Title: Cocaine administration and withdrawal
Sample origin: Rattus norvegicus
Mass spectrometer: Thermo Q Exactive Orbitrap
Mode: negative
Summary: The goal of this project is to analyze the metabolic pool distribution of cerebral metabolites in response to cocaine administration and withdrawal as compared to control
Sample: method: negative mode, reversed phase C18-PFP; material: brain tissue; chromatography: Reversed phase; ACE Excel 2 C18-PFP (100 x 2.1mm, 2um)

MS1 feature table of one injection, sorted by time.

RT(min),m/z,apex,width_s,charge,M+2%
1.72,876.4,5.6e3,3,-,-
1.72,221.1,5.4e3,3,-,-
1.73,469.2,1.2e4,2,1,-
1.74,383.2,2.4e4,2,1,15
1.74,396.1,1.0e4,2,-,-
1.74,630.0,7.5e3,2,1,-
1.75,208.1,1.9e4,4,1,-
1.75,547.0,1.7e4,3,1,-
1.75,557.2,1.3e4,2,1,-
1.75,559.0,9.5e3,1,-,-
1.75,546.3,5.6e3,3,-,-
1.75,258.1,2.6e4,2,-,-
1.75,365.1,1.3e4,2,-,-
1.75,692.2,1.1e4,4,-,-
1.75,694.0,9.0e3,3,1,-
1.75,693.3,8.8e3,2,-,-
1.75,220.1,7.2e3,3,-,-
1.75,620.1,5.5e3,4,-,-
1.76,313.1,2.6e4,2,-,-
1.76,560.1,1.6e4,2,1,26
1.76,257.1,1.0e4,2,-,-
1.76,572.5,5.8e3,4,-,-
1.77,200.2,1.4e4,2,-,-
1.77,352.0,9.5e3,2,-,-
1.77,361.1,9.0e3,2,-,-
1.77,436.2,8.8e3,2,-,-
1.77,606.1,6.9e3,3,-,-
1.77,782.3,5.9e3,4,1,-
1.77,582.4,5.9e3,2,1,-
1.78,684.3,1.6e4,2,1,-
1.78,661.3,1.3e4,2,-,-
1.78,493.1,1.0e4,1,1,-
1.78,467.1,8.1e3,2,-,-
1.78,738.9,8.0e3,1,1,-
1.78,355.2,6.8e3,2,-,-
1.78,724.2,5.7e3,2,-,-
1.78,604.1,5.3e3,3,-,-
1.79,202.1,3.6e4,2,1,-
1.79,607.2,3.3e4,3,1,-
1.79,661.9,2.7e4,2,1,16
1.79,900.0,2.1e4,3,1,-
1.79,609.3,2.0e4,2,1,-
1.79,390.1,1.5e4,3,1,20
1.79,130.1,1.5e4,2,-,-
1.79,593.2,1.2e4,4,1,-
1.79,458.3,1.1e4,2,1,-
1.79,190.1,8.8e3,3,-,-
1.79,977.1,8.5e3,2,1,-
1.79,522.2,7.2e3,3,1,-
1.79,623.2,7.2e3,3,1,-
1.79,551.1,6.5e3,3,-,-
1.79,979.0,6.5e3,3,1,-
1.79,378.2,6.2e3,2,-,-
1.79,334.2,6.1e3,4,-,-
1.79,751.1,5.5e3,2,1,-
1.79,366.1,7.4e3,2,-,-
1.79,705.2,6.5e3,5,-,-
1.80,281.1,2.6e4,2,-,-
1.80,971.2,6.1e3,3,-,-
1.81,187.1,6.9e3,3,-,-
1.82,153.0,1.6e4,2,-,-
1.82,483.9,1.3e4,1,-,-
1.82,489.1,1.1e4,2,-,-
1.82,759.8,7.6e3,3,-,-
1.82,265.2,6.7e3,2,-,-
1.82,428.2,6.2e3,3,-,-
1.82,652.8,5.9e3,1,-,-
1.82,505.1,5.7e3,2,-,-
1.82,491.0,5.5e3,2,-,-
1.83,374.2,1.3e4,3,1,-
1.83,443.2,8.2e3,2,-,-
1.83,240.1,6.5e3,3,-,-
1.83,598.0,5.5e3,1,-,-
1.84,364.2,3.0e4,2,1,-
1.84,341.1,2.8e4,2,1,10
1.84,355.2,8.8e3,2,-,-
1.84,284.3,6.4e3,5,-,-
1.85,270.1,1.3e4,2,-,-
1.85,304.2,1.1e4,2,-,-
1.85,386.1,9.7e3,2,-,-
1.85,541.2,9.6e3,5,1,-
1.85,617.3,7.9e3,2,1,-
1.85,705.2,9.8e3,3,1,-
1.85,286.1,6.7e3,4,-,-
1.86,704.3,9.9e3,3,-,-
1.87,530.3,1.6e4,3,1,-
1.87,241.1,1.1e4,3,-,-
1.87,125.0,6.8e3,3,-,-
1.88,356.1,1.9e4,2,-,-
1.88,488.2,1.6e4,2,-,-
1.88,521.2,1.0e4,3,-,-
1.88,650.2,6.2e3,3,1,-
1.89,526.3,3.2e4,1,1,19
1.89,274.1,3.0e4,2,-,-
1.89,331.2,2.3e4,2,-,-
1.89,332.2,2.0e4,2,1,20
1.89,414.2,2.0e4,2,1,-
1.89,253.2,1.8e4,2,-,-
1.89,283.2,1.5e4,3,-,-
1.89,520.2,1.1e4,4,-,-
1.89,686.4,9.3e3,2,-,-
1.89,349.2,8.6e3,2,-,-
1.89,215.2,3.3e4,2,-,-
1.89,345.1,3.2e4,2,1,-
1.89,358.2,2.7e4,2,1,15
1.89,715.3,2.1e4,2,1,-
1.89,540.4,1.8e4,2,-,-
1.89,337.1,1.8e4,2,1,-
1.89,367.3,1.4e4,3,-,-
1.89,551.2,1.2e4,2,-,-
1.89,746.0,1.1e4,3,-,-
1.89,385.2,1.0e4,4,-,-
1.89,542.4,9.7e3,1,-,-
1.89,401.2,8.2e3,2,-,-
1.89,154.1,8.1e3,2,-,-
1.89,231.1,7.9e3,2,-,-
1.89,552.2,6.9e3,5,1,-
1.89,355.4,6.3e3,3,-,-
1.89,560.3,6.2e3,4,-,-
1.89,309.2,5.7e3,9,-,-
1.90,218.2,3.4e4,2,-,-
1.90,249.1,2.9e4,2,1,-
1.90,187.1,1.9e4,2,1,-
1.90,596.4,1.7e4,2,1,17
1.90,315.2,1.4e4,2,1,-
1.90,746.6,1.0e4,4,-,-
1.90,170.3,9.3e3,2,-,-
1.90,894.3,8.8e3,3,1,-
1.90,344.4,8.7e3,2,-,-
1.90,229.1,8.4e3,2,-,-
1.90,463.3,8.0e3,3,-,-
1.90,592.4,7.4e3,3,-,-
1.90,472.3,6.6e3,4,1,-
1.90,477.3,6.6e3,3,-,-
1.90,256.2,6.4e3,3,-,-
1.90,405.3,6.1e3,4,-,-
1.90,318.3,5.9e3,3,-,-
1.91,272.1,2.5e4,2,-,-
1.91,240.1,1.7e4,2,-,-
1.91,743.3,8.2e3,3,1,-
1.91,476.2,7.5e3,2,-,-
1.91,379.2,6.9e3,4,-,-
1.91,646.3,6.3e3,3,-,-
1.91,534.2,6.0e3,2,-,-
1.91,506.3,5.4e3,2,-,-
1.92,858.5,1.6e4,2,-,-
1.92,298.2,9.7e3,3,-,-
1.92,737.3,7.3e3,3,1,-
1.92,609.3,7.3e3,2,1,-
1.92,655.2,6.8e3,4,1,-
1.92,647.1,6.7e3,3,-,-
1.92,691.2,6.0e3,2,-,-
1.92,228.1,5.5e3,4,-,-
1.92,308.2,3.6e4,4,-,-
1.92,329.0,3.0e4,2,1,-
1.92,322.2,2.5e4,3,1,11
1.92,314.2,2.0e4,2,-,-
1.92,375.1,1.4e4,1,1,25
1.92,940.3,1.4e4,3,1,-
1.92,438.3,1.2e4,2,-,-
1.92,301.2,1.2e4,3,-,-
1.92,409.2,1.1e4,3,-,-
1.92,683.2,1.1e4,2,-,-
1.92,516.3,1.0e4,2,1,-
1.92,300.2,9.7e3,2,-,-
1.92,684.2,8.9e3,4,1,-
1.92,328.3,8.8e3,3,-,-
1.92,556.2,8.4e3,2,-,-
1.92,536.2,8.0e3,3,1,-
1.92,719.2,7.2e3,3,-,-
1.92,470.2,6.3e3,6,-,-
1.92,210.1,6.1e3,2,-,-
1.92,357.2,5.8e3,5,-,-
1.92,326.1,5.8e3,2,-,-
1.92,572.3,5.7e3,5,-,-
1.92,720.1,5.5e3,2,-,-
1.92,735.4,5.5e3,3,-,-
1.92,669.3,5.4e3,4,-,-
1.92,325.2,5.4e3,3,-,-
1.93,293.1,2.7e4,3,-,-
1.93,355.1,1.2e4,3,-,-
1.93,721.1,6.5e3,4,1,-
1.93,546.3,6.2e3,1,-,-
1.95,244.2,6.1e3,4,-,-
1.95,605.1,6.0e3,3,-,-
1.95,434.1,3.7e4,2,1,-
1.95,387.1,1.8e4,2,1,-
1.95,402.1,8.0e3,2,-,-
1.95,459.2,5.9e3,3,-,-
1.96,445.1,2.2e4,2,1,-
1.96,980.4,9.0e3,3,-,-
1.96,467.2,8.6e3,3,1,-
1.96,995.4,7.7e3,3,-,-
1.96,429.1,5.6e3,2,-,-
1.97,266.1,2.4e4,2,1,18
1.97,489.1,2.2e4,2,-,-
1.97,134.0,1.2e4,2,-,-
1.97,796.1,6.9e3,1,-,-
1.98,361.1,2.5e4,2,1,15
1.98,300.2,9.8e3,2,-,-
1.98,842.2,9.7e3,3,-,-
1.98,410.2,6.9e3,2,-,-
1.98,301.2,5.7e3,3,-,-
1.99,194.1,3.9e4,2,1,-
1.99,477.2,1.2e4,2,1,-
1.99,897.2,7.1e3,2,1,-
1.99,702.2,6.6e3,4,-,-
1.99,875.1,6.1e3,3,-,-
2.00,296.1,6.7e3,2,-,-
2.01,592.2,1.6e4,3,1,-
2.01,319.1,1.2e4,4,-,-
2.01,879.2,6.5e3,4,-,-
2.01,591.4,5.6e3,4,-,-
2.02,637.1,1.2e4,2,1,-
2.02,199.1,1.1e4,3,-,-
2.02,475.2,1.1e4,3,-,-
2.02,178.1,9.0e3,2,-,-
2.02,590.3,5.6e3,2,-,-
2.03,416.1,2.1e4,2,1,-
2.03,311.1,8.3e3,2,-,-
2.04,179.1,7.5e3,3,-,-
2.04,858.1,6.0e3,3,-,-
2.05,754.1,3.2e4,2,1,10
2.05,331.1,2.7e4,2,1,8
2.05,493.9,2.0e4,2,1,-
2.05,692.1,1.9e4,2,1,23
2.05,406.3,8.2e3,3,1,-
2.05,616.3,7.5e3,4,-,-
2.05,205.1,5.5e3,2,-,-
2.05,411.2,2.2e4,3,1,12
2.05,930.1,1.7e4,2,1,-
2.05,855.3,7.5e3,3,-,-
2.05,564.2,6.6e3,4,1,-
2.06,540.2,2.1e4,3,1,25
2.06,182.1,1.8e4,2,-,-
2.06,616.1,9.1e3,3,-,-
2.06,952.3,5.4e3,2,-,-
2.07,549.2,1.6e4,2,1,-
2.07,502.1,1.5e4,2,1,-
2.07,129.0,1.1e4,3,-,-
2.07,315.2,1.0e4,2,-,-
2.07,261.1,1.0e4,2,1,-
2.07,355.1,6.5e3,2,-,-
2.08,309.2,2.0e4,2,1,-
2.08,395.1,1.3e4,1,-,-
2.08,434.1,1.2e4,3,-,-
2.08,295.1,7.8e3,1,-,-
2.08,220.2,6.6e3,3,-,-
2.08,583.8,6.5e3,3,-,-
2.08,737.1,6.2e3,2,-,-
2.08,801.0,5.5e3,4,-,-
2.10,181.1,1.7e4,2,-,-
2.10,399.1,1.7e4,2,1,-
2.10,653.0,1.6e4,3,1,-
2.10,864.0,1.5e4,2,1,-
2.10,537.2,1.2e4,2,-,-
2.10,376.2,7.5e3,3,-,-
2.10,236.1,7.2e3,2,-,-
2.10,689.3,7.1e3,6,-,-
2.11,212.0,2.3e4,2,-,-
2.11,260.2,2.2e4,2,-,-
2.11,689.8,1.2e4,2,-,-
2.11,539.1,1.1e4,2,-,-
2.11,675.2,6.9e3,3,-,-
2.11,677.2,6.1e3,4,1,-
2.11,576.3,1.7e4,3,-,-
2.11,707.3,8.5e3,2,-,-
2.12,545.0,3.5e4,2,1,-
2.12,551.2,2.2e4,2,-,-
2.12,637.2,1.7e4,2,-,-
2.12,617.0,7.4e3,2,-,-
2.12,201.1,6.5e3,5,-,-
2.12,558.1,5.8e3,3,-,-
2.13,598.1,2.8e4,2,1,17
2.13,744.9,1.8e4,2,-,-
2.13,387.2,1.5e4,2,-,-
2.13,481.3,1.2e4,2,1,-
2.13,699.0,9.6e3,3,1,-
2.13,372.1,9.0e3,2,-,-
2.13,907.2,7.2e3,2,-,-
2.13,750.9,7.0e3,2,-,-
2.13,801.0,6.0e3,3,-,-
2.13,749.0,5.9e3,6,-,-
2.13,402.0,5.4e3,3,-,-
2.14,751.9,3.8e4,2,1,12
2.14,796.0,3.7e4,2,1,-
2.14,944.9,2.4e4,2,1,17
2.14,392.1,2.3e4,2,1,-
2.14,454.2,2.0e4,3,1,21
2.14,735.0,1.6e4,2,1,-
2.14,153.1,1.5e4,2,-,-
2.14,241.1,1.4e4,2,-,-
2.14,772.3,1.2e4,3,-,-
2.14,587.3,1.2e4,2,-,-
2.14,737.3,1.1e4,3,1,-
2.14,835.0,9.6e3,2,1,-
2.14,342.3,9.5e3,3,-,-
2.14,811.7,9.3e3,4,-,-
2.14,615.2,9.3e3,1,-,-
2.14,810.5,8.3e3,2,-,-
2.14,970.3,7.7e3,4,-,-
2.14,671.5,7.5e3,2,-,-
2.14,750.0,5.5e3,4,-,-
2.14,727.1,2.9e4,2,1,-
2.14,254.1,1.9e4,2,-,-
2.14,315.3,1.8e4,3,-,-
2.14,604.0,1.7e4,3,1,-
2.14,792.2,1.4e4,1,1,-
2.14,730.2,1.4e4,3,-,-
2.14,524.1,1.4e4,2,-,-
2.14,726.4,1.4e4,3,-,-
2.14,297.2,1.2e4,1,-,-
2.14,653.0,1.1e4,2,-,-
2.14,658.3,1.0e4,3,-,-
2.14,765.8,9.9e3,2,-,-
2.14,761.1,9.3e3,3,-,-
2.14,943.1,9.0e3,5,-,-
2.14,805.1,7.6e3,4,1,-
2.14,837.1,7.4e3,1,-,-
2.14,620.0,7.4e3,6,-,-
2.14,641.1,7.3e3,1,-,-
2.14,316.2,7.1e3,4,-,-
2.14,994.9,7.0e3,3,-,-
2.14,898.3,6.4e3,4,-,-
2.14,578.6,5.7e3,4,-,-
2.14,668.3,5.6e3,2,-,-
2.14,589.2,5.6e3,7,-,-
2.14,923.9,5.4e3,2,-,-
2.15,439.2,3.6e4,2,1,18
2.15,253.1,2.8e4,2,-,-
2.15,415.2,2.0e4,2,-,-
2.15,752.7,2.0e4,3,1,-
2.15,563.3,1.7e4,2,-,-
2.15,647.4,1.3e4,2,-,-
2.15,596.3,1.1e4,2,-,-
2.15,438.3,1.0e4,3,-,-
2.15,913.9,9.7e3,2,-,-
2.15,692.2,8.1e3,4,-,-
2.15,330.2,6.8e3,2,-,-
2.15,161.0,6.6e3,5,-,-
2.15,690.3,6.4e3,5,-,-
2.15,969.0,5.9e3,5,-,-
2.15,691.2,5.6e3,5,-,-
2.16,731.2,3.7e4,2,1,20
2.16,608.3,3.5e4,2,1,21
2.16,644.3,2.5e4,2,1,28
2.16,643.3,2.3e4,2,-,-
2.16,572.8,2.2e4,2,-,-
2.16,434.3,2.0e4,3,1,-
2.16,854.2,1.8e4,2,1,-
2.16,335.2,1.3e4,2,-,-
2.16,874.4,1.1e4,4,-,-
2.16,850.2,1.1e4,2,-,-
2.16,651.3,1.0e4,3,1,-
2.16,401.2,9.0e3,2,-,-
2.16,463.2,9.0e3,3,-,-
2.16,733.9,8.4e3,3,-,-
2.16,572.3,8.1e3,5,-,-
2.16,626.1,8.1e3,4,-,-
2.16,383.3,7.4e3,3,-,-
2.16,705.3,7.3e3,6,-,-
2.16,665.4,6.3e3,4,-,-
2.16,697.8,6.0e3,3,-,-
2.16,595.2,5.9e3,2,-,-
2.16,433.2,5.8e3,3,-,-
2.16,856.6,5.6e3,2,-,-
2.16,549.1,3.6e4,2,1,-
2.16,705.9,2.4e4,2,-,-
2.16,568.3,2.3e4,3,-,-
2.16,615.8,2.2e4,2,-,-
2.16,349.2,1.9e4,2,-,-
2.16,275.1,1.5e4,3,1,-
2.16,640.3,1.5e4,2,-,-
2.16,869.3,1.2e4,2,1,-
2.16,591.0,1.2e4,3,1,-
2.16,495.5,1.1e4,3,-,-
2.16,475.2,1.1e4,2,-,-
2.16,717.5,1.0e4,2,-,-
2.16,523.5,1.0e4,2,-,-
2.16,849.1,9.7e3,3,-,-
2.16,496.4,9.2e3,3,-,-
2.16,379.4,8.6e3,2,-,-
2.16,975.5,8.4e3,4,-,-
2.16,843.2,6.7e3,2,-,-
2.16,476.2,6.5e3,4,-,-
2.16,642.2,6.4e3,5,-,-
2.16,659.6,6.2e3,6,-,-
2.16,786.1,6.1e3,3,-,-
2.16,928.4,6.1e3,6,1,-
2.16,678.1,5.8e3,3,-,-
2.16,263.2,5.8e3,3,-,-
2.16,863.2,5.8e3,3,-,-
2.16,388.2,5.6e3,4,-,-
2.16,593.2,5.5e3,2,-,-
2.17,340.1,3.9e4,2,1,-
2.17,473.2,2.9e4,3,1,-
2.17,610.5,2.5e4,1,-,-
2.17,844.3,1.9e4,2,1,-
2.17,248.9,1.6e4,2,-,-
2.17,654.3,9.6e3,3,-,-
